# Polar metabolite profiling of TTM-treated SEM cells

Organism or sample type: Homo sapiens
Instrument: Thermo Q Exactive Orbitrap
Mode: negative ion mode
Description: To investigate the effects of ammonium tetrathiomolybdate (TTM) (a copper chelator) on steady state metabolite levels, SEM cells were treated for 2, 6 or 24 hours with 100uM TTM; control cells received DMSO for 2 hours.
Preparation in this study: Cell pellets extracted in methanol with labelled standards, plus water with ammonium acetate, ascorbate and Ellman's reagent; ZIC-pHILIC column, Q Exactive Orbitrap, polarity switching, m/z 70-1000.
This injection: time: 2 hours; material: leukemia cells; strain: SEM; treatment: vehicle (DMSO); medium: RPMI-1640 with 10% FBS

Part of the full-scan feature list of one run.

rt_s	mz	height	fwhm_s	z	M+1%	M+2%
272	123.998	1.1e7	77	-	-	-
272	151.981	9.5e6	41	-	-	-
272	321.984	8.7e6	28	-	-	-
274	155.992	2.6e7	86	-	-	-
274	795.938	6.0e6	54	-	-	-
274	174.001	4.3e6	82	-	-	-
275	308.990	1.1e7	85	-	-	-
277	197.977	7.4e6	31	-	-	-
277	791.014	6.1e6	59	-	-	-
277	352.980	6.0e6	80	-	-	-
278	394.986	1.8e7	36	-	-	-
278	245.981	1.5e7	85	-	-	-
278	203.994	1.1e7	79	-	-	-
279	307.988	1.0e8	86	-	-	-
279	394.938	2.8e7	102	-	-	-
279	199.982	1.2e7	79	-	-	-
282	276.987	4.5e7	82	-	-	-
282	394.943	2.4e7	48	-	-	-
282	256.973	4.3e6	29	-	-	-
283	122.991	7.2e7	17	-	-	-
283	110.991	6.4e7	13	-	-	-
283	214.986	5.6e6	23	-	-	-
284	278.983	5.8e6	32	-	-	-
285	394.964	4.1e9	102	1	16	8
285	306.985	7.9e8	88	-	-	-
285	794.937	2.2e7	54	-	-	-
285	87.883	2.0e7	54	-	-	-
285	171.987	1.1e7	79	-	-	-
286	308.980	6.8e7	83	-	-	-
286	155.000	3.7e7	90	-	-	-
286	231.982	2.8e7	85	-	-	-
286	398.955	8.3e6	51	-	-	-
286	98.743	7.3e6	102	-	-	-
286	87.995	4.8e6	57	-	-	-
286	228.007	3.6e6	24	-	-	-
287	234.969	4.4e6	47	-	-	-
287	234.984	3.8e6	66	-	-	-
289	110.991	6.5e7	6	-	-	-
289	306.966	6.6e6	87	-	-	-
290	139.985	4.9e6	75	-	-	-
291	790.940	9.1e8	60	1	34	22
291	87.885	3.4e7	54	-	-	-
291	87.996	1.0e7	38	-	-	-
291	88.105	3.6e6	62	-	-	-
292	260.980	4.2e7	86	-	-	-
292	307.003	5.0e6	14	-	-	-
293	229.986	3.3e8	86	-	-	-
293	110.991	6.2e7	14	1	9	-
293	260.992	3.6e7	84	-	-	-
293	200.017	3.3e7	84	-	-	-
293	138.019	3.3e7	23	-	-	-
293	257.995	2.6e7	85	-	-	-
293	140.981	2.3e7	20	-	-	-
293	257.992	1.7e7	76	-	-	-
293	275.972	7.9e6	82	-	-	-
293	177.979	4.7e6	83	-	-	-
293	258.003	4.3e6	16	-	-	-
294	153.996	5.2e8	91	-	-	-
294	226.008	4.1e6	18	-	-	-
295	352.970	3.1e7	87	-	-	-
295	228.996	4.1e6	10	-	-	-
297	123.994	5.6e6	16	-	-	-
297	225.996	4.6e6	80	-	-	-
297	214.994	4.5e6	10	-	-	-
298	106.996	1.3e7	30	-	-	-
298	171.014	7.5e6	79	-	-	-
299	261.995	7.5e6	46	-	-	-
301	138.002	4.6e6	15	-	-	-
302	269.038	2.7e7	24	-	-	-
302	198.014	6.8e6	25	1	21	-
302	760.967	5.4e6	24	1	24	-
304	362.992	6.4e7	38	-	-	-
304	275.012	5.4e7	30	1	14	5
304	228.012	5.2e7	23	1	14	-
304	758.968	3.1e7	24	-	-	-
304	305.051	1.1e7	20	-	-	-
304	181.991	7.3e6	15	-	-	-
306	272.002	2.5e7	20	-	-	-
306	171.077	3.7e6	18	-	-	-
306	270.042	3.6e6	18	-	-	-
307	759.971	9.1e6	36	-	-	-
310	147.030	8.0e6	21	-	-	-
310	245.015	4.8e6	30	-	-	-
312	363.996	1.1e7	29	-	-	-
315	394.986	1.1e7	15	-	-	-
316	89.024	7.5e6	9	-	-	-
322	184.961	8.7e6	38	-	-	-
324	89.024	7.6e6	8	-	-	-
325	178.992	5.1e6	44	-	-	-
327	94.980	7.9e6	32	-	-	-
327	172.025	5.6e6	13	-	-	-
328	89.024	5.7e6	22	-	-	-
328	458.908	3.6e6	23	-	-	-
332	426.936	5.8e7	44	1	15	13
336	130.087	8.5e6	17	1	8	-
339	137.104	4.8e6	18	-	-	-
340	394.986	8.7e6	10	-	-	-
345	394.999	5.3e6	7	-	-	-
347	110.991	1.5e7	9	-	-	-
347	139.989	7.3e6	31	-	-	-
363	394.999	5.7e6	39	-	-	-
370	98.743	5.4e6	33	-	-	-
370	394.922	4.3e6	30	-	-	-
377	98.743	4.2e6	21	-	-	-
382	163.024	5.0e6	14	-	-	-
385	812.921	4.5e6	93	-	-	-
388	75.009	6.2e6	13	-	-	-
394	128.035	2.0e7	14	-	-	-
394	75.009	6.8e6	7	-	-	-
396	173.009	5.4e7	12	1	7	2
396	317.051	4.6e6	15	-	-	-
396	335.043	4.3e6	14	-	-	-
396	111.008	3.9e6	15	-	-	-
397	364.990	1.4e8	14	1	15	9
397	321.000	4.9e6	14	1	14	10
398	263.040	1.3e7	14	1	10	-
398	273.999	9.9e6	12	1	12	10
398	258.061	4.2e6	13	1	11	-
399	305.051	5.5e6	29	1	15	-
400	335.061	4.9e7	20	1	15	2
400	119.035	1.3e7	12	1	6	-
400	152.035	1.0e7	12	1	8	-
400	193.035	7.9e6	13	1	6	-
401	89.024	5.3e7	7	1	3	1
401	275.040	3.8e6	17	-	-	-
404	199.024	1.6e7	13	1	10	-
404	265.056	3.6e6	35	1	10	-
405	89.024	4.7e7	8	-	-	-
405	207.051	7.2e6	17	1	10	-
405	294.054	5.0e6	44	1	20	-
405	173.026	4.5e6	9	-	-	-
405	217.035	4.1e6	37	-	-	-
406	75.009	7.1e7	5	-	-	-
409	159.010	6.3e7	7	1	5	67
409	293.051	4.5e7	44	-	-	-
409	158.014	1.6e7	7	1	7	19
411	75.009	1.0e8	10	1	2	1
411	331.011	9.5e6	9	1	12	-
411	247.026	4.7e6	22	1	7	-
411	245.010	4.4e6	10	-	-	-
411	362.053	4.4e6	9	-	-	-
412	99.009	1.8e7	12	1	4	4
414	192.051	2.3e7	17	1	6	2
419	173.009	2.4e7	9	-	-	-
420	191.019	8.2e6	17	1	7	-
420	129.019	4.9e6	21	1	6	-
421	261.061	4.7e6	27	-	-	-
422	233.030	4.0e6	18	1	11	-
425	75.009	2.8e7	22	-	-	-
426	323.062	5.9e6	18	-	-	-
427	231.050	5.0e6	31	1	10	-
428	114.056	1.4e7	13	1	6	-
428	333.018	7.0e6	17	1	16	5
429	105.019	1.4e7	5	-	-	-
433	106.022	3.9e6	3	-	-	-
434	94.980	7.0e6	40	-	-	-
434	277.037	6.3e6	8	1	11	-
435	106.041	7.0e6	9	-	-	-
436	106.022	3.0e7	5	-	-	-
440	105.015	7.3e6	8	-	-	-
443	105.019	1.5e9	15	1	3	1
443	106.022	5.4e7	7	-	-	-
443	119.035	8.3e6	16	1	5	-
444	219.031	6.3e8	26	1	7	2
444	218.035	1.5e8	26	1	1	28
444	253.002	6.7e7	17	1	5	4
444	341.018	3.4e7	13	1	10	3
444	234.991	1.3e7	7	-	-	-
446	89.024	9.2e6	18	-	-	-
448	127.003	4.4e6	6	-	-	-
450	330.979	6.4e6	21	1	10	-
457	189.021	2.8e7	23	1	6	2
457	192.051	1.6e7	18	1	7	-
457	127.003	1.1e7	21	1	6	-
457	306.063	6.5e6	17	-	-	-
457	215.019	5.2e6	18	1	10	-
457	275.021	4.8e6	24	-	-	-
457	191.039	4.0e6	29	-	-	-
458	188.024	6.3e6	23	-	-	-
460	190.035	5.6e7	26	-	-	-
460	130.014	4.6e7	28	1	5	-
460	304.048	7.3e6	15	-	-	-
461	170.993	9.8e6	20	-	-	-
461	305.068	5.1e6	13	1	8	-
463	403.060	5.2e6	22	1	18	-
464	131.035	5.7e6	14	1	7	-
464	305.032	4.7e6	15	-	-	-
465	88.004	1.2e7	8	-	-	-
467	94.980	9.2e6	25	-	-	-
467	336.074	5.9e6	10	1	18	-
467	291.072	3.7e6	25	-	-	-
468	249.042	1.5e8	13	1	8	2
468	248.045	3.8e7	13	-	-	-
468	222.061	2.2e7	12	-	-	-
468	402.991	8.5e6	16	1	14	-
468	366.085	5.5e6	8	-	-	-
468	229.958	5.1e6	17	1	10	-
471	105.019	2.4e8	16	-	-	-
471	103.003	3.3e7	6	-	-	-
471	201.040	1.2e7	17	1	9	-
471	394.079	3.6e6	10	1	18	-
472	276.040	1.5e7	12	-	-	-
472	278.040	5.6e6	12	-	-	-
473	165.040	2.5e7	3	-	-	-
473	88.004	1.2e7	14	-	-	-
475	335.042	1.5e8	9	1	12	3
475	277.037	6.4e7	12	-	-	-
475	334.046	3.7e7	9	-	-	-
475	373.069	5.1e6	9	1	13	-
475	311.007	3.9e6	10	-	-	-
476	365.083	1.5e7	13	-	-	-
476	369.013	5.6e6	9	1	12	-
476	349.038	4.9e6	14	-	-	-
478	165.040	3.8e8	5	-	-	-
478	201.051	8.4e7	13	1	8	2
478	337.058	7.5e7	9	1	11	2
478	336.062	1.8e7	8	-	-	-
478	219.050	3.8e6	14	-	-	-
479	307.047	1.6e8	20	1	10	2
479	327.056	2.7e7	11	1	13	-
480	103.003	1.7e8	8	1	3	-
480	306.051	3.9e7	20	-	-	-
481	163.025	7.8e8	17	1	5	1
481	339.073	2.7e7	10	1	13	-
481	338.077	6.3e6	10	-	-	-
481	263.057	4.7e6	21	-	-	-
481	101.024	4.4e6	20	-	-	-
481	367.099	4.0e6	13	-	-	-
482	135.024	2.2e7	6	-	-	-
482	341.018	1.4e7	14	1	14	-
482	343.033	7.7e6	11	-	-	-
483	309.063	1.5e8	18	1	10	3
483	103.003	1.4e8	5	1	4	1
483	308.066	3.9e7	18	-	-	-
483	329.072	1.9e7	13	1	11	6
483	135.022	8.4e6	8	-	-	-
484	165.040	8.7e8	11	1	6	1
484	299.061	1.7e7	13	1	8	-
484	323.007	5.8e6	10	-	-	-
484	331.088	5.6e6	10	-	-	-
484	134.986	4.6e6	11	-	-	-
486	279.052	7.1e8	25	-	-	-
486	75.009	3.0e7	10	1	4	-
486	431.049	1.8e7	9	1	21	-
486	459.044	9.1e6	9	1	14	-
486	245.043	8.5e6	10	-	-	-
486	325.023	6.5e6	6	-	-	-
486	391.000	4.6e6	18	-	-	-
486	272.070	3.8e6	10	-	-	-
486	301.077	3.7e6	13	-	-	-
487	135.030	4.0e9	15	1	5	1
487	313.023	6.3e7	17	1	10	4
487	295.012	2.2e7	9	1	8	-
487	89.024	1.5e7	14	-	-	-
487	117.019	1.4e7	15	-	-	-
487	147.030	9.2e6	29	-	-	-
488	103.003	1.0e8	6	-	-	-
488	279.036	4.2e6	25	-	-	-
489	278.056	1.7e8	26	-	-	-
489	280.055	6.0e7	25	1	24	-
489	271.066	3.4e7	14	-	-	-
489	135.034	1.9e7	15	-	-	-
489	135.037	1.0e7	14	-	-	-
489	135.071	4.8e6	13	-	-	-
490	135.024	2.4e7	13	-	-	-
490	96.970	7.2e6	5	-	-	-
492	279.069	3.9e6	26	-	-	-
497	136.033	8.4e7	8	-	-	-
497	195.810	1.7e7	10	-	-	-
498	163.024	2.5e8	10	-	-	-
498	105.019	6.8e7	12	-	-	-
498	96.970	2.1e7	9	-	-	-
498	355.051	7.3e6	13	1	14	-
498	321.082	7.3e6	17	-	-	-
498	357.067	4.4e6	12	-	-	-
499	191.019	7.6e7	13	1	7	2
499	129.019	7.2e7	13	1	5	-
499	85.029	4.3e6	13	-	-	-
500	394.965	2.4e8	10	1	15	8
500	306.985	2.8e7	8	1	12	10
500	197.808	2.1e7	11	-	-	-
500	160.842	1.1e7	8	-	-	-
500	162.839	1.1e7	8	-	-	-
500	283.012	1.1e7	9	-	-	-
500	199.805	1.1e7	10	-	-	-
500	277.037	8.9e6	8	-	-	-
500	257.981	6.4e6	7	-	-	-
500	219.031	4.7e6	10	-	-	-
500	586.991	3.6e6	9	-	-	-
502	335.042	7.6e7	13	1	11	3
502	383.046	2.0e7	10	1	15	4
502	182.045	4.2e6	21	-	-	-
503	334.046	1.8e7	13	-	-	-
503	363.037	9.3e6	13	-	-	-
503	391.032	5.9e6	10	1	14	-
504	96.970	2.3e7	7	-	-	-
504	98.967	8.6e6	17	-	-	-
504	319.067	4.6e6	25	1	17	-
511	231.050	1.1e7	15	1	12	-
513	197.808	2.8e7	5	-	-	-
513	195.810	2.1e7	5	-	-	-
513	199.805	1.4e7	5	-	-	-
513	160.842	7.8e6	5	-	-	-
513	162.839	7.7e6	5	-	-	-
513	295.012	4.7e6	6	-	-	-
513	283.012	3.9e6	5	-	-	-
514	305.051	5.4e6	20	-	-	-
515	309.063	1.5e8	21	1	9	3
515	308.067	3.6e7	21	-	-	-
515	237.061	8.5e6	29	-	-	-
515	336.062	6.9e6	22	-	-	-
515	147.030	5.4e6	7	-	-	-
515	343.033	4.6e6	20	1	17	-
517	165.040	7.9e8	6	-	-	-
519	337.058	3.1e7	22	1	10	-
519	105.019	1.8e7	25	-	-	-
519	365.053	1.4e7	15	1	11	-
519	329.072	4.8e6	21	1	13	-
519	364.056	3.7e6	17	-	-	-
520	371.019	4.5e7	23	1	14	2
520	193.035	9.1e6	21	1	8	-
520	195.051	7.0e6	14	1	6	-
521	165.040	1.2e9	7	1	5	1
521	339.073	3.4e8	16	1	11	3
521	338.077	8.6e7	16	-	-	-
521	196.025	1.8e7	15	-	-	-
521	373.044	4.9e6	13	1	10	-
521	355.033	3.7e6	12	1	16	-
522	331.087	2.0e7	13	1	11	3
522	353.070	3.8e6	17	1	17	-
523	165.034	7.0e6	14	-	-	-
523	147.030	5.4e6	21	-	-	-
526	166.998	4.3e6	17	-	-	-
532	331.071	1.9e7	65	-	-	-
532	115.003	4.6e6	15	-	-	-
534	257.981	4.1e6	5	-	-	-
541	293.051	3.9e7	63	1	11	2
542	217.046	1.7e7	13	1	9	-
542	467.084	7.4e6	16	1	18	6
542	118.051	3.6e6	10	-	-	-
543	145.062	3.4e7	13	1	5	1
543	124.007	2.5e7	14	1	3	4
543	217.035	9.4e6	17	1	9	-
547	349.077	5.4e7	30	-	-	-
550	350.081	8.0e6	29	1	17	3
551	409.098	3.3e7	36	1	16	3
551	200.056	4.4e6	20	1	9	-
552	131.046	6.6e6	15	1	5	-
557	94.980	1.4e7	103	-	-	-
557	161.045	5.8e6	12	1	7	-
560	133.014	3.9e6	33	-	-	-
564	379.088	7.8e7	30	1	15	3
566	244.046	4.7e6	23	1	11	-
566	182.009	4.6e6	17	1	9	-
567	255.014	1.1e7	14	1	10	-
567	177.040	6.7e6	15	1	8	-
567	226.035	5.2e6	28	-	-	-
567	351.093	4.4e6	20	1	15	-
567	211.024	4.2e6	15	1	10	-
569	229.976	3.8e6	15	-	-	-
570	146.046	2.0e8	6	1	6	-
570	305.051	1.3e7	20	-	-	-
570	323.062	1.2e7	33	1	12	3
570	277.056	9.5e6	23	-	-	-
570	304.067	6.6e6	14	1	11	-
570	326.051	6.2e6	12	1	15	-
570	245.030	6.2e6	35	1	10	-
570	199.024	4.1e6	45	-	-	-
571	203.019	1.7e7	18	1	8	-
571	102.056	8.6e6	12	1	6	-
572	74.025	3.6e6	15	-	-	-
573	128.035	3.0e7	16	1	6	-
573	174.040	2.9e7	5	-	-	-
573	235.045	6.3e6	42	-	-	-
573	319.067	5.4e6	21	1	16	-
573	104.035	4.8e6	17	-	-	-
573	347.062	4.3e6	17	1	15	-
574	279.052	1.1e7	7	-	-	-
574	207.051	1.0e7	13	1	9	-
577	174.040	4.2e7	7	1	7	1
577	275.040	1.9e7	14	1	10	-
577	247.045	1.6e7	25	-	-	-
577	197.009	5.6e6	21	-	-	-
581	333.046	1.6e7	18	-	-	-
581	134.046	9.0e6	15	-	-	-
581	229.035	6.2e6	20	1	9	-
581	182.058	4.0e6	38	1	6	-
581	96.969	3.6e6	40	-	-	-
582	201.040	4.0e7	10	1	9	-
582	265.056	1.1e7	17	1	10	-
582	132.030	9.4e6	12	1	4	-
582	193.035	6.9e6	14	-	-	-
585	153.997	2.3e7	37	1	6	4
585	304.060	1.1e7	14	1	10	-
586	75.009	5.6e7	7	1	3	-
586	503.054	3.5e7	14	1	20	8
586	279.052	1.6e7	3	-	-	-
586	335.042	9.0e6	14	1	11	-
586	506.058	5.8e6	14	1	18	8
586	365.053	5.4e6	14	1	14	-
